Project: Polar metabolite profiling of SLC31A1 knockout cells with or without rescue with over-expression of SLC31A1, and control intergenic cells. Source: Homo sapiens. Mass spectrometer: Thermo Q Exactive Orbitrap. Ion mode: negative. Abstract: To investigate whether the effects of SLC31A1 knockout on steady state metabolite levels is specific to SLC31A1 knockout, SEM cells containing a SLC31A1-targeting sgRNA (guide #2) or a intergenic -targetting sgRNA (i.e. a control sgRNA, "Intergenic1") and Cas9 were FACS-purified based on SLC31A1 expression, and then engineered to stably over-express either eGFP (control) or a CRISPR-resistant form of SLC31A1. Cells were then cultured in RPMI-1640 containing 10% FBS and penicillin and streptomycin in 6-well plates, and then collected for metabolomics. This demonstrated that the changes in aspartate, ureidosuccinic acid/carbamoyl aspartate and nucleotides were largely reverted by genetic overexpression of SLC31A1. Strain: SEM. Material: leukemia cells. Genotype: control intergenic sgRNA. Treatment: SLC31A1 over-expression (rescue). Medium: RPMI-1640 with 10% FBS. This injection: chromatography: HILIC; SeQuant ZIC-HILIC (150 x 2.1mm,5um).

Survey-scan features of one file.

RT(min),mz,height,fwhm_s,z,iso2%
18.19,300.872,8.4e5,11,-,-
18.19,257.982,5.0e5,3,-,-
18.19,235.942,3.6e5,3,-,-
18.19,359.941,3.4e5,3,-,-
18.19,485.799,2.6e5,6,1,-
18.20,554.755,2.7e6,8,1,18
18.20,222.924,1.1e6,8,-,-
18.20,676.693,7.9e5,8,1,25
18.20,304.870,7.3e5,13,-,-
18.20,288.896,6.3e5,11,-,-
18.20,782.657,5.2e5,6,-,-
18.20,532.773,4.4e5,9,-,-
18.20,440.803,4.2e5,8,1,-
18.20,516.798,3.3e5,9,-,-
18.20,272.901,3.1e5,11,-,-
18.20,244.893,2.9e5,11,-,-
18.20,627.733,2.8e5,4,1,-
18.21,488.783,3.4e6,10,1,24
18.22,200.942,2.9e6,21,-,-
18.22,570.729,1.7e6,8,1,22
18.22,610.721,8.3e5,9,1,40
18.22,344.862,5.6e5,10,-,-
18.22,692.667,4.5e5,8,1,49
18.22,626.695,4.3e5,8,-,-
18.22,798.631,3.1e5,8,-,-
18.22,202.940,2.7e5,18,-,-
18.25,504.757,2.0e6,10,1,29
18.25,118.958,1.2e6,10,-,-
18.25,140.940,9.6e5,18,-,-
18.25,161.957,7.6e5,18,-,-
18.25,101.981,4.5e5,66,-,-
18.25,548.747,3.6e5,11,-,-
18.28,464.764,3.5e6,10,1,29
18.28,194.908,3.5e6,18,-,-
18.28,156.952,2.6e6,21,-,-
18.28,520.731,1.1e6,13,1,36
18.28,586.703,1.0e6,10,1,34
18.28,119.002,6.7e5,23,-,-
18.28,602.677,6.0e5,13,-,-
18.28,196.906,4.9e5,18,-,-
18.28,708.641,3.6e5,8,-,-
18.28,360.836,3.3e5,12,-,-
18.28,642.669,3.2e5,10,-,-
18.29,480.738,1.9e6,13,1,37
18.29,400.790,1.0e6,14,-,-
18.29,564.721,3.5e5,12,-,-
18.30,177.931,4.5e5,16,-,-
18.30,238.897,3.6e5,9,-,-
18.30,322.842,2.8e5,12,-,-
18.30,458.757,2.8e5,12,-,-
18.30,420.800,2.6e5,10,-,-
18.30,442.783,2.6e5,14,-,-
18.33,72.970,3.1e6,24,-,-
18.33,414.766,1.8e6,13,1,30
18.33,320.844,1.1e6,15,-,-
18.33,536.705,5.4e5,12,1,48
18.33,222.891,3.6e5,16,-,-
18.35,496.712,8.4e5,13,-,-
18.35,498.711,3.8e5,12,-,-
18.35,618.651,2.9e5,13,1,50
18.36,154.915,3.1e6,19,-,-
18.36,336.818,1.1e6,13,-,-
18.36,216.916,1.1e6,18,-,-
18.36,141.974,8.7e5,26,-,-
18.36,97.984,7.8e5,24,-,-
18.36,162.948,4.8e5,21,-,-
18.36,156.913,4.6e5,18,-,-
18.36,172.926,3.4e5,18,-,-
18.36,338.816,2.9e5,13,-,-
18.36,260.906,2.6e5,7,-,-
18.38,292.828,3.2e6,13,1,29
18.38,374.774,1.3e6,13,1,35
18.38,210.882,4.2e5,18,-,-
18.38,430.740,4.0e5,11,-,-
18.41,105.019,4.7e5,10,-,-
18.44,117.955,7.3e5,29,-,-
18.52,128.035,2.1e6,44,-,-
18.52,257.982,5.6e5,3,1,7
18.55,116.929,8.1e5,11,-,-
18.57,228.932,3.4e5,3,-,-
18.63,94.993,5.5e5,28,-,-
18.63,105.019,4.8e5,12,-,-
18.63,162.940,3.5e5,23,-,-
18.74,228.932,2.6e6,3,-,-
18.74,244.906,2.2e6,3,-,-
18.74,310.878,1.3e6,3,1,5
18.74,350.870,1.0e6,3,1,6
18.74,416.842,7.8e5,3,-,-
18.74,188.939,7.8e5,7,-,-
18.74,334.896,7.2e5,3,-,-
18.74,268.924,6.6e5,3,-,-
18.74,366.844,6.5e5,12,-,-
18.74,432.816,5.3e5,10,-,-
18.74,294.904,4.7e5,3,-,-
18.74,400.868,4.3e5,3,-,-
18.74,456.835,3.8e5,3,-,-
18.74,472.809,3.3e5,3,-,-
18.74,206.950,2.8e5,7,-,-
18.82,95.980,8.8e5,25,-,-
18.90,146.966,2.5e6,21,-,-
18.90,96.977,6.3e5,35,-,-
18.93,80.965,6.7e5,76,-,-
19.01,95.980,8.9e5,10,-,-
19.01,94.993,6.4e5,23,-,-
19.01,105.019,5.1e5,12,-,-
19.04,116.929,2.0e6,28,-,-
19.18,146.966,2.5e6,33,-,-
19.20,96.978,6.4e5,16,-,-
19.23,128.035,2.0e6,15,-,-
19.40,105.019,5.6e5,10,-,-
19.42,128.035,2.0e6,12,-,-
19.45,95.980,9.8e5,31,-,-
19.62,105.019,6.3e5,12,-,-
19.62,257.982,4.9e5,8,1,-
19.67,94.993,7.8e5,31,-,-
19.70,96.977,6.7e5,36,-,-
19.86,95.980,1.0e6,25,-,-
19.89,80.965,6.8e5,20,-,-
